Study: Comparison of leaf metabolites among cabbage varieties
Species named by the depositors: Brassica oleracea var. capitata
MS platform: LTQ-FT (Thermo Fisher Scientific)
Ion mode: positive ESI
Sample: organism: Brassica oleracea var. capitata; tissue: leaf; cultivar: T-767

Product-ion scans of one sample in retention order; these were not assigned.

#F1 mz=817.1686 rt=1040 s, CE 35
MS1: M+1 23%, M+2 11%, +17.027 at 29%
m/z        norm. int.
---------------------
311.7805   0.101
345.9563   0.245
425.0635   0.097
437.7739   0.104
439.9674   0.246
533.8695   0.085
548.7432   0.122
554.5140   0.092
592.0992   0.113
593.0200   0.163
672.7722   0.257
687.1686   0.486
721.0483   0.144
729.4238   0.186
743.2505   1.000
744.1257   0.632
794.7570   0.209
799.6854   0.855

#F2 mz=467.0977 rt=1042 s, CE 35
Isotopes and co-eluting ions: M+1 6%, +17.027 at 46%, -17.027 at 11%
m/z        norm. int.
---------------------
195.0500   0.076
304.3430   0.077
312.2299   1.000
318.3077   0.073
334.1490   0.324
345.4293   0.089
346.2538   0.475
348.2778   0.078
369.7557   0.816
378.0695   0.426
405.2043   0.101
408.4554   0.095
423.3503   0.158
430.8967   0.169
437.0753   0.073
446.9714   0.140
449.0454   0.188
449.8905   0.181

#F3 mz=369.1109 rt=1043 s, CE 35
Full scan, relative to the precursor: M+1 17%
m/z        norm. int.
---------------------
130.1069   0.042
162.1411   0.012
174.1656   0.034
189.0489   0.015
207.0539   1.000
249.1539   0.035
315.0976   0.013
327.3294   0.012
351.0929   0.020
352.1113   0.017

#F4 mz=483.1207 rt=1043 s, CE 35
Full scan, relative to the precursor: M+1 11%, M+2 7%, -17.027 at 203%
m/z        norm. int.
---------------------
266.9010   0.057
302.1612   0.064
313.3910   0.055
316.2359   0.056
321.2965   0.183
333.0571   0.083
341.1212   0.060
352.2701   0.052
412.1452   0.070
424.0652   0.068
441.8706   0.271
447.0770   0.057
454.8373   0.197
464.2113   0.099
465.2087   0.960
465.8996   1.000
468.4203   0.056
473.9585   0.200

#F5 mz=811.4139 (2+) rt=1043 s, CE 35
m/z        norm. int.
---------------------
666.1718   0.128
680.1446   0.526
680.9988   0.091
722.7213   0.140
727.7574   0.047
736.5972   1.000
737.4437   0.189
787.8461   0.074
788.6424   0.136
793.5989   0.081
802.0206   0.045
1065.4106  0.071
1066.5173  0.055
1164.5530  0.139
1165.5640  0.120
1166.5076  0.039
1221.5626  0.073
1222.5668  0.043

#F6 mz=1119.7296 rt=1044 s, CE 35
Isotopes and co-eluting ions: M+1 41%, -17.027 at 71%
m/z        norm. int.
---------------------
377.1152   1.000

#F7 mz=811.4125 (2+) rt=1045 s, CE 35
m/z        norm. int.
---------------------
666.1171   0.094
679.7623   0.163
680.4634   0.333
722.7386   0.123
727.9922   0.061
736.6220   1.000
737.4665   0.190
788.0379   0.157
788.9850   0.076
793.4113   0.087
801.7484   0.044
1065.4017  0.056
1066.4377  0.052
1164.5616  0.122
1165.5288  0.114
1166.5894  0.048
1221.5850  0.048
1222.5515  0.062

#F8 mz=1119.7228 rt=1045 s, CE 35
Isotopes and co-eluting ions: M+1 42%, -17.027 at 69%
m/z        norm. int.
---------------------
650.4096   1.000
671.5737   0.579
988.3713   0.478

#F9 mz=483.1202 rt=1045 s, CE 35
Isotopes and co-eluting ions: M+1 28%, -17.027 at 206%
m/z        norm. int.
---------------------
251.1782   0.083
258.2031   0.094
339.2182   0.067
353.8875   0.105
409.4155   0.125
431.4251   0.148
434.1565   0.069
435.1386   0.198
436.9297   0.127
438.5002   0.098
439.1316   0.088
442.2452   0.367
448.6573   0.076
452.9934   0.079
458.8499   0.104
463.9830   0.166
465.2616   1.000
466.1326   0.232

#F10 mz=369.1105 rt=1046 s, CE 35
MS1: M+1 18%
m/z        norm. int.
---------------------
172.1152   0.014
207.1258   1.000
211.1270   0.016
249.0539   0.121
259.1996   0.022
308.9081   0.050
315.1694   0.057
321.0208   0.034
322.9356   0.028
325.3906   0.031
327.2480   0.182
328.1367   0.191
337.1633   0.023
345.1521   0.030
346.3420   0.044
351.1420   0.200
352.3088   0.016
353.0594   0.031

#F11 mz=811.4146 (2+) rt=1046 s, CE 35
m/z        norm. int.
---------------------
665.8311   0.082
666.5405   0.087
680.1341   0.494
681.0223   0.148
722.6573   0.133
723.6614   0.051
728.0762   0.075
736.3235   0.346
736.9756   1.000
737.8596   0.054
788.3193   0.259
793.6843   0.073
802.0336   0.075
1065.5856  0.066
1164.5452  0.112
1165.5880  0.180
1166.5575  0.065
1222.5352  0.075

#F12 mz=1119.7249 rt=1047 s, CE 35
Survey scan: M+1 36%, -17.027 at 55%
m/z        norm. int.
---------------------
561.6532   0.120
609.2152   0.092
671.4119   1.000
700.0494   0.302
723.0867   0.173
923.7488   0.131

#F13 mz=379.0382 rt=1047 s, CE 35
m/z        norm. int.
---------------------
309.9709   0.319
310.9977   1.000

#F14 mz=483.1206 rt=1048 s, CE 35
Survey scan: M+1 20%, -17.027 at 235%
m/z        norm. int.
---------------------
208.1836   0.126
257.2017   0.089
283.2419   0.060
293.1047   0.077
316.2155   0.059
330.2402   0.091
342.9380   0.081
352.2487   0.064
353.2079   0.084
354.2219   0.163
362.3656   0.145
396.3201   0.096
436.8892   0.074
442.0024   0.415
458.9417   0.066
459.8607   0.057
465.2149   1.000
466.1493   0.285

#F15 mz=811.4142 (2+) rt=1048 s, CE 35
m/z        norm. int.
---------------------
666.2239   0.167
680.3702   0.622
723.0060   0.181
728.1194   0.043
736.7967   1.000
737.5255   0.243
788.5344   0.277
793.3227   0.057
793.9587   0.083
994.4171   0.034
995.4346   0.039
1065.5903  0.057
1066.5227  0.066
1164.4453  0.085
1165.5059  0.168
1166.5890  0.078
1221.6575  0.040
1222.4919  0.066

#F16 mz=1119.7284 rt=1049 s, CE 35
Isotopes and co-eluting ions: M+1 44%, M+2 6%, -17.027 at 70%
m/z        norm. int.
---------------------
571.0342   0.336
676.3280   0.361
747.4611   1.000
1091.9187  0.380
1103.3453  0.903

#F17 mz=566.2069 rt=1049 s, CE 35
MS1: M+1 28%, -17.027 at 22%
m/z        norm. int.
---------------------
207.2472   0.599
225.1451   1.000
304.3637   0.150
324.7330   0.246
367.7850   0.205
369.1870   0.321
386.2075   0.795
435.2445   0.257
466.3625   0.175
474.2634   0.658
485.4728   0.564
486.4258   0.664
491.4520   0.236
493.8682   0.153
505.6895   0.153
511.9130   0.228
530.6841   0.517
548.5428   0.967

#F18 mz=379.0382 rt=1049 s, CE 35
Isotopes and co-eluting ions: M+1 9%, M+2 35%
m/z        norm. int.
---------------------
310.0059   0.291
311.0247   1.000

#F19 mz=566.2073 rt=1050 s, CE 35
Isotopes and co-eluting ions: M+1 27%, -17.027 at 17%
m/z        norm. int.
---------------------
207.0627   0.731
225.0787   1.000
271.1050   0.251
318.9161   0.138
325.1132   0.313
334.3472   0.118
346.2133   0.151
366.7866   0.119
368.9622   0.151
385.8276   0.103
485.4518   0.162
486.4317   0.201
516.7629   0.112
527.2347   0.085
531.1078   0.087
547.1539   0.130
548.0566   0.385
548.8604   0.115

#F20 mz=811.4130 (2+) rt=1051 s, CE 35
m/z        norm. int.
---------------------
666.1597   0.093
680.1899   0.434
680.9842   0.119
722.6919   0.106
723.3913   0.057
727.8449   0.044
736.8793   1.000
737.9429   0.035
787.9373   0.048
788.5420   0.184
793.6189   0.083
1065.4896  0.034
1066.5140  0.061
1164.5629  0.080
1165.4858  0.143
1166.5811  0.055
1222.6063  0.060
1223.5139  0.027

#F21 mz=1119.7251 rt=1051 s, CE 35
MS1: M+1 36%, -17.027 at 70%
m/z        norm. int.
---------------------
860.3944   1.000

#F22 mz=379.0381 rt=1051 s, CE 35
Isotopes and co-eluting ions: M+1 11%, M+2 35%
m/z        norm. int.
---------------------
309.9771   0.301
310.9551   1.000

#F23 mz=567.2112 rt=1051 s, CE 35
m/z        norm. int.
---------------------
207.2526   0.686
208.2653   0.273
225.2001   0.843
226.2156   0.745
315.0654   0.145
326.1176   0.228
347.0388   0.437
387.6606   0.838
422.3553   0.197
431.9350   0.231
447.3777   0.138
501.8083   0.138
508.3476   0.132
521.2209   0.292
522.9621   0.167
531.7847   0.396
548.7018   0.406
549.5884   1.000

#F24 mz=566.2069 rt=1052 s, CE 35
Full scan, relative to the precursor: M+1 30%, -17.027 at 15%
m/z        norm. int.
---------------------
175.0505   0.048
207.2194   0.489
225.1855   1.000
286.9324   0.049
324.9143   0.042
363.4443   0.048
369.3888   0.033
374.2790   0.033
384.7243   0.064
385.7891   0.081
419.7543   0.056
486.3993   0.075
494.6739   0.079
507.0241   0.052
521.8510   0.056
530.5991   0.064
538.2059   0.059
548.3925   0.252

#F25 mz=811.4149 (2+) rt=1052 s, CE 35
m/z        norm. int.
---------------------
666.1800   0.129
680.2291   0.467
681.0309   0.136
722.7210   0.136
723.5329   0.079
727.8919   0.034
736.7225   1.000
737.5225   0.278
788.2297   0.161
789.0253   0.060
793.6708   0.078
801.8333   0.044
1065.5209  0.055
1066.4624  0.075
1164.6062  0.117
1165.5669  0.134
1166.5668  0.062
1222.5698  0.073

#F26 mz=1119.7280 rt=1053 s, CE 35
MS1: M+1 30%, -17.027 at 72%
m/z        norm. int.
---------------------
755.5637   1.000

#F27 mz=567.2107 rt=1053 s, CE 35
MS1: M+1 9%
m/z        norm. int.
---------------------
207.0077   0.831
208.1859   0.341
225.0121   0.902
225.9511   1.000
325.9209   0.132
370.2030   0.107
391.0089   0.218
421.1567   0.143
433.5112   0.142
464.3844   0.150
466.1203   0.124
495.1635   0.122
502.5541   0.213
513.4477   0.109
531.4103   0.148
542.8372   0.218
549.1625   0.447
549.9631   0.186

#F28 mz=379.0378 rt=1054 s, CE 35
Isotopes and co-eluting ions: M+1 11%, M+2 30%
m/z        norm. int.
---------------------
309.9927   0.296
310.9779   1.000

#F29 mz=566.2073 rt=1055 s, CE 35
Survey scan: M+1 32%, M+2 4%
m/z        norm. int.
---------------------
175.0428   0.070
207.0083   0.321
224.9568   1.000
235.1658   0.074
267.2064   0.048
325.0223   0.166
385.3739   0.057
386.1281   0.225
386.7593   0.057
388.9814   0.047
433.0458   0.045
506.9941   0.095
530.4233   0.095
538.4941   0.059
546.8176   0.060
548.1141   0.213
548.8517   0.072
557.4188   0.077

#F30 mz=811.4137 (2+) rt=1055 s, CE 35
m/z        norm. int.
---------------------
666.0681   0.189
680.1065   0.804
680.9581   0.150
722.6311   0.232
728.5339   0.052
736.3513   0.738
736.9765   1.000
788.1569   0.335
789.0630   0.057
793.7542   0.108
801.7274   0.091
1065.5516  0.126
1066.5085  0.079
1164.5393  0.248
1165.5377  0.205
1166.6292  0.074
1221.6057  0.094
1222.6038  0.074

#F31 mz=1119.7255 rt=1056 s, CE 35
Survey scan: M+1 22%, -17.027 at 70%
m/z        norm. int.
---------------------
911.1440   0.651
915.3695   0.116
920.5624   0.891
924.6732   0.451
1023.9760  1.000

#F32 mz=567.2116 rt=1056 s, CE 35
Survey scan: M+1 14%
m/z        norm. int.
---------------------
207.0530   0.489
208.1298   0.471
225.2197   1.000
226.0476   0.471
286.2743   0.358
289.1796   0.884
372.9684   0.658
387.7402   0.439
402.0630   0.421
438.0065   0.426
480.7284   0.702
482.3697   0.754
502.8013   0.776
523.3324   0.807
531.1542   0.346
532.0784   0.980
549.1161   0.355
554.9671   0.358

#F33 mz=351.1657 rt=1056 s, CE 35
m/z        norm. int.
---------------------
116.0769   0.025
139.0982   0.037
145.0698   0.107
157.0808   0.133
158.1861   0.500
175.1506   0.832
177.0923   1.000
189.1276   0.019
201.2006   0.099
272.2085   0.029
273.2581   0.033
290.2243   0.024
291.2192   0.126
292.2914   0.043
307.2618   0.021
316.0197   0.021
333.1420   0.591
334.1272   0.695

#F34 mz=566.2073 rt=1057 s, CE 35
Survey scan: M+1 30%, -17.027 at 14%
m/z        norm. int.
---------------------
174.9546   0.172
207.0487   0.318
225.0957   1.000
261.1371   0.218
281.3270   0.460
336.2003   0.512
372.0849   0.410
492.0159   0.504
506.4479   0.183
507.2076   0.271
523.1857   0.206
533.8570   0.245
536.7975   0.292
538.5159   0.434
543.3626   0.211
548.1996   0.885
548.9974   0.169
556.8145   0.416

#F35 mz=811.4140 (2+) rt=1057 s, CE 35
m/z        norm. int.
---------------------
666.1927   0.115
680.3642   0.617
722.7171   0.117
723.5250   0.048
728.5455   0.040
736.3156   0.181
736.9993   1.000
737.9343   0.039
788.5634   0.202
793.9633   0.062
1065.4297  0.049
1066.4303  0.053
1164.5068  0.094
1165.5792  0.172
1166.6230  0.063
1221.6523  0.046
1222.5616  0.092
1223.5981  0.038

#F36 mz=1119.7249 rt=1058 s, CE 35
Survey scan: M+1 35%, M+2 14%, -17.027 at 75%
m/z        norm. int.
---------------------
812.2748   0.636
837.3790   1.000
988.0801   0.526
1101.5179  0.538

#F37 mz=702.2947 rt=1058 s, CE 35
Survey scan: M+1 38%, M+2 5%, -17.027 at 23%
m/z        norm. int.
---------------------
219.1923   1.000
236.8591   0.262
244.9299   0.026
308.7767   0.033
358.0015   0.073
422.0681   0.038
436.0242   0.040
456.2747   0.048
480.9352   0.028
484.3406   0.030
521.7150   0.115
522.4909   0.116
536.7025   0.062
591.7822   0.025
667.1312   0.058
675.2146   0.027
684.0494   0.040
685.2191   0.044

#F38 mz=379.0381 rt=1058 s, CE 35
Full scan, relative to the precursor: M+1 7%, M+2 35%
m/z        norm. int.
---------------------
310.0302   0.360
310.9787   1.000

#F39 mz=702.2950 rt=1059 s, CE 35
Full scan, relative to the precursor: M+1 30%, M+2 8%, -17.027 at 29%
m/z        norm. int.
---------------------
219.1792   1.000
236.8705   0.061
284.2919   0.022
303.8639   0.032
350.7191   0.023
394.8933   0.020
458.2265   0.034
522.2141   0.099
522.8887   0.023
551.3074   0.053
559.3955   0.058
571.2968   0.042
579.3063   0.023
583.0159   0.125
665.2844   0.026
684.3467   0.035
684.9890   0.025
685.6273   0.042

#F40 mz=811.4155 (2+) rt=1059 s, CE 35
m/z        norm. int.
---------------------
666.0521   0.113
680.1082   0.427
680.9426   0.095
722.6240   0.123
727.7530   0.045
736.6797   1.000
737.6133   0.176
788.1744   0.204
793.2235   0.077
794.2268   0.044
994.3750   0.040
1065.4984  0.073
1066.5283  0.050
1164.5902  0.148
1165.6171  0.101
1166.5536  0.045
1221.5607  0.061
1222.6056  0.048

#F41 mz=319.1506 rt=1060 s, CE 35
m/z        norm. int.
---------------------
234.2270   0.021
259.1699   0.033
277.1579   1.000
284.1035   0.716
301.1703   0.126
302.0702   0.219

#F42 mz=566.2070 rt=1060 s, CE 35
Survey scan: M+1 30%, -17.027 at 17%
m/z        norm. int.
---------------------
175.1739   0.262
225.0935   0.277
354.4182   0.136
374.2440   0.248
391.2109   0.184
396.1920   0.102
419.2637   0.240
436.2527   0.238
500.7136   0.121
520.6257   0.293
528.9556   0.275
531.0388   0.199
534.3406   0.311
538.1543   1.000
544.7747   0.648
548.1195   0.471
553.8680   0.169
557.0317   0.329

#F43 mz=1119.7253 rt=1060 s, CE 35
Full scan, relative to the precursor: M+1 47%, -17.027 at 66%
m/z        norm. int.
---------------------
686.1454   1.000
762.9630   0.245
1092.0664  0.510

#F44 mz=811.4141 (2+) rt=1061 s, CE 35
m/z        norm. int.
---------------------
665.8765   0.042
666.5350   0.087
680.1180   0.414
680.9365   0.142
722.7762   0.123
736.2992   0.248
736.9521   1.000
738.0108   0.070
788.4411   0.181
793.2229   0.054
793.9807   0.080
801.9346   0.053
1065.4535  0.044
1066.4617  0.058
1164.5021  0.098
1165.5278  0.146
1166.5569  0.051
1222.6538  0.089

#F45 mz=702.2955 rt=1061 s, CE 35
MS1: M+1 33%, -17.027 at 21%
m/z        norm. int.
---------------------
219.2535   1.000
236.7962   0.085
246.2369   0.044
345.2082   0.037
358.1845   0.106
387.1230   0.024
411.1641   0.034
437.2724   0.035
480.7656   0.029
498.7190   0.022
519.1124   0.072
522.2913   0.076
523.0273   0.047
570.3882   0.028
634.2148   0.055
670.3978   0.024
684.6256   0.099
685.5449   0.101

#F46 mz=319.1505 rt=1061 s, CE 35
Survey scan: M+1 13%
m/z        norm. int.
---------------------
234.2445   0.013
259.2343   0.012
277.1577   1.000
284.1340   0.699
301.1486   0.159
302.1785   0.212

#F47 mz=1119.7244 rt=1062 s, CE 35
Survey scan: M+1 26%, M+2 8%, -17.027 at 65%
m/z        norm. int.
---------------------
633.8732   0.732
736.5537   0.553
909.3776   0.254
1059.6906  1.000

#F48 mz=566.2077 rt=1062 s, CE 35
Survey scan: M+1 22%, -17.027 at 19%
m/z        norm. int.
---------------------
224.9574   0.629
309.3300   0.228
324.4026   0.331
331.8741   0.089
353.4175   0.151
354.3274   0.258
369.2358   1.000
394.7355   0.057
403.8998   0.040
430.3039   0.130
431.3366   0.215
434.7501   0.304
447.0262   0.070
460.1030   0.153
478.0544   0.162
530.6459   0.138
548.4780   0.229

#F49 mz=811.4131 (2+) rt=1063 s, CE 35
m/z        norm. int.
---------------------
666.1655   0.122
667.1063   0.037
679.7722   0.188
680.5003   0.492
723.0338   0.184
728.4795   0.049
736.7261   1.000
737.4821   0.301
788.5156   0.224
793.6839   0.103
802.0678   0.047
1065.3853  0.048
1066.5157  0.050
1164.5510  0.093
1165.5258  0.164
1166.5015  0.044
1221.5107  0.042
1222.5764  0.073

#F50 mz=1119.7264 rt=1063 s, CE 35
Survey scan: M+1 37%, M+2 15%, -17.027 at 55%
m/z        norm. int.
---------------------
634.2822   1.000
880.5986   0.517
920.9889   0.717
1015.2832  0.582
1076.8602  0.452
1101.1774  0.747

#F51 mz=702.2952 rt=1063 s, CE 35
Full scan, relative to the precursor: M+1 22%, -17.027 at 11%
m/z        norm. int.
---------------------
219.1617   1.000
226.9290   0.237
236.9195   0.384
397.4337   0.152
469.0660   0.483
503.4877   0.188
504.2324   0.302
567.3842   0.200
586.7531   0.198
599.0146   0.226
604.4911   0.235
633.7834   0.165
645.6474   0.360
658.7844   0.249
664.7188   0.376
666.4141   0.474
684.7837   0.625
685.4894   0.838

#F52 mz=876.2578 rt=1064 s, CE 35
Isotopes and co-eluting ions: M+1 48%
m/z        norm. int.
---------------------
351.0904   0.095
369.0731   0.432
489.9703   0.098
531.0071   1.000
564.7896   0.013
616.0264   0.019
619.1647   0.013
634.0179   0.019
651.9153   0.910
736.9153   0.032
744.6783   0.014
785.3768   0.013
801.0117   0.030
801.6530   0.014
823.1072   0.022
838.0037   0.017
848.5052   0.017
857.4979   0.023

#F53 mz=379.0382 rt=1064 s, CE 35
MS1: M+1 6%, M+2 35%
m/z        norm. int.
---------------------
310.0123   0.297
310.9635   1.000

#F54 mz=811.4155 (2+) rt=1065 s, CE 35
m/z        norm. int.
---------------------
666.4108   0.148
680.3610   0.574
722.8389   0.125
723.4688   0.070
727.7224   0.048
728.6385   0.045
736.7817   1.000
737.5157   0.333
788.4955   0.266
793.3087   0.055
794.1542   0.074
1065.4486  0.044
1066.4988  0.083
1164.6477  0.103
1165.5569  0.175
1166.5345  0.054
1221.5469  0.040
1222.5454  0.067

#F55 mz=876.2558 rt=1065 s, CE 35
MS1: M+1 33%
m/z        norm. int.
---------------------
263.1631   0.018
284.2993   0.026
290.8787   0.014
350.9265   0.089
369.2122   0.628
387.0891   0.015
489.9835   0.148
530.9782   0.777
605.2403   0.033
633.9372   0.077
651.9767   1.000
737.0008   0.032
744.6436   0.016
787.0917   0.026
800.1215   0.024
801.3765   0.038
832.0620   0.021
857.9775   0.020

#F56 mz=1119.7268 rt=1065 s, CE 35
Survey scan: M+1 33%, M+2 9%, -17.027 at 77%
m/z        norm. int.
---------------------
515.3391   0.653
891.5758   0.555
921.5974   1.000
957.4398   0.865
973.1077   0.457

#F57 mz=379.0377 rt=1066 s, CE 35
m/z        norm. int.
---------------------
309.9915   0.343
310.9975   1.000

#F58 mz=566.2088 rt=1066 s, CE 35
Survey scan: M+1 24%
m/z        norm. int.
---------------------
207.1276   0.493
225.0701   1.000
245.1294   0.058
310.2127   0.069
352.3352   0.066
357.3037   0.060
465.0248   0.133
468.2192   0.052
475.6552   0.044
487.2796   0.046
505.8578   0.088
507.1398   0.134
523.1619   0.060
530.7308   0.065
538.1916   0.096
541.7134   0.108
544.6930   0.220
548.2462   0.185

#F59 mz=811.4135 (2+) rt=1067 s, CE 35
m/z        norm. int.
---------------------
665.9844   0.072
666.7726   0.041
680.2190   0.406
680.9999   0.123
722.8339   0.137
727.8925   0.055
736.9214   1.000
737.9370   0.037
788.4908   0.213
792.9113   0.030
793.7521   0.076
1065.5471  0.045
1066.4788  0.048
1164.5469  0.083
1165.5034  0.156
1166.5189  0.056
1221.5477  0.035
1222.6410  0.077

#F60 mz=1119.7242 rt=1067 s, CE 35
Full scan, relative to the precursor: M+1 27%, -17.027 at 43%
m/z        norm. int.
---------------------
877.5431   1.000
878.5087   0.803

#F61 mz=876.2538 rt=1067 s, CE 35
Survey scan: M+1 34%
m/z        norm. int.
---------------------
351.2164   0.095
369.1590   0.661
370.2568   0.053
421.3819   0.032
530.9572   0.963
565.1481   0.044
612.4222   0.059
632.1348   0.034
633.6744   0.057
652.0005   1.000
712.9045   0.031
737.2599   0.049
745.3002   0.094
792.4494   0.046
795.7212   0.046
801.4891   0.103
837.0882   0.116
857.7260   0.303

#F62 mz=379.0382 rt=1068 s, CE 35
m/z        norm. int.
---------------------
310.0650   0.389
310.9693   1.000

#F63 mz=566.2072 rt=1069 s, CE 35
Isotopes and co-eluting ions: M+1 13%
m/z        norm. int.
---------------------
175.0269   0.084
192.0875   0.037
207.1647   0.723
225.0957   1.000
316.2188   0.016
324.3488   0.017
386.3569   0.021
396.0569   0.039
447.4113   0.028
479.0692   0.020
492.4051   0.035
506.5468   0.048
507.2396   0.064
508.8243   0.025
531.1411   0.055
547.1494   0.017
548.4062   0.040
557.0727   0.034

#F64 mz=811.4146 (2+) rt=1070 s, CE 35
m/z        norm. int.
---------------------
666.5317   0.155
680.1899   0.588
681.0706   0.160
722.7744   0.141
728.0616   0.078
736.4285   0.411
737.0543   1.000
738.0408   0.051
788.5534   0.270
793.2334   0.055
794.1875   0.056
802.0826   0.050
1066.4777  0.070
1164.5269  0.111
1165.5151  0.193
1166.4651  0.082
1221.4875  0.057
1222.5912  0.080

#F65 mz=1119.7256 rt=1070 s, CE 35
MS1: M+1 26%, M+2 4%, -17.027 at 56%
m/z        norm. int.
---------------------
392.9452   0.127
970.8286   0.535
1055.9172  1.000
1101.6932  0.623

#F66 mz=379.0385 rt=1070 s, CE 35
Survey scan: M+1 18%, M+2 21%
m/z        norm. int.
---------------------
309.9806   0.314
310.9543   1.000

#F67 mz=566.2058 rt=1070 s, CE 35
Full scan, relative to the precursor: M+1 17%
m/z        norm. int.
---------------------
175.0873   0.053
207.1489   0.482
224.9956   1.000
309.2088   0.027
325.2738   0.032
369.1241   0.042
408.3169   0.063
432.9509   0.032
439.2656   0.029
485.4623   0.042
500.0215   0.026
507.1960   0.072
530.8513   0.064
531.5289   0.034
536.3082   0.026
538.4670   0.056
548.1931   0.079
549.6501   0.056

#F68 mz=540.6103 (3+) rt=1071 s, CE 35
m/z        norm. int.
---------------------
230.2210   0.154
241.5430   0.469
265.2372   0.287
305.1864   0.173
316.2336   0.465
329.0222   0.356
347.1147   0.963
437.3863   0.167
458.1008   0.463
469.9918   0.605
483.3670   0.435
509.5627   0.352
512.0084   0.217
520.5569   0.326
521.9842   0.269
523.1942   0.748
610.4422   0.411
736.4867   1.000

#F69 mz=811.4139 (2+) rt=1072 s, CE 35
m/z        norm. int.
---------------------
666.1313   0.116
680.1788   0.465
680.9792   0.109
722.7781   0.114
728.0844   0.046
736.6382   1.000
737.5003   0.211
788.1379   0.177
789.0236   0.082
793.2121   0.077
794.0047   0.047
801.7059   0.042
1065.4827  0.066
1066.5270  0.054
1164.5337  0.152
1165.5991  0.117
1221.5958  0.054
1222.5443  0.059

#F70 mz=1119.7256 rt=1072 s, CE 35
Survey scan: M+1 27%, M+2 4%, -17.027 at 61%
m/z        norm. int.
---------------------
509.2901   0.246
1091.8840  0.737
1101.2324  1.000

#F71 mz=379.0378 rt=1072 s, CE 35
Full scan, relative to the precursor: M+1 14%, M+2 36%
m/z        norm. int.
---------------------
310.0524   0.419
310.9483   1.000

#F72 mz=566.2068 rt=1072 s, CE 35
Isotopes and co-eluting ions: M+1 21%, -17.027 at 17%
m/z        norm. int.
---------------------
207.0464   0.513
223.1345   0.065
225.0785   1.000
299.3087   0.085
349.9487   0.136
368.8823   0.101
393.1633   0.064
413.6929   0.080
465.7298   0.061
492.4907   0.088
494.1810   0.308
507.1966   0.204
522.2602   0.080
530.3839   0.220
531.4189   0.059
538.2651   0.133
548.4395   0.088
549.1575   0.122

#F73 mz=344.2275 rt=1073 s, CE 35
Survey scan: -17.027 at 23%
m/z        norm. int.
---------------------
275.9674   0.036
327.1698   1.000

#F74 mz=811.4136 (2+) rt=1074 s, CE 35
m/z        norm. int.
---------------------
666.4019   0.086
680.1425   0.519
680.9240   0.079
722.7194   0.139
727.7467   0.051
736.3460   0.355
736.9702   1.000
737.9421   0.075
787.8877   0.062
788.5194   0.226
794.0414   0.076
801.8394   0.065
1065.5972  0.073
1066.4827  0.056
1164.5360  0.152
1165.5631  0.178
1166.6412  0.062
1222.6183  0.078
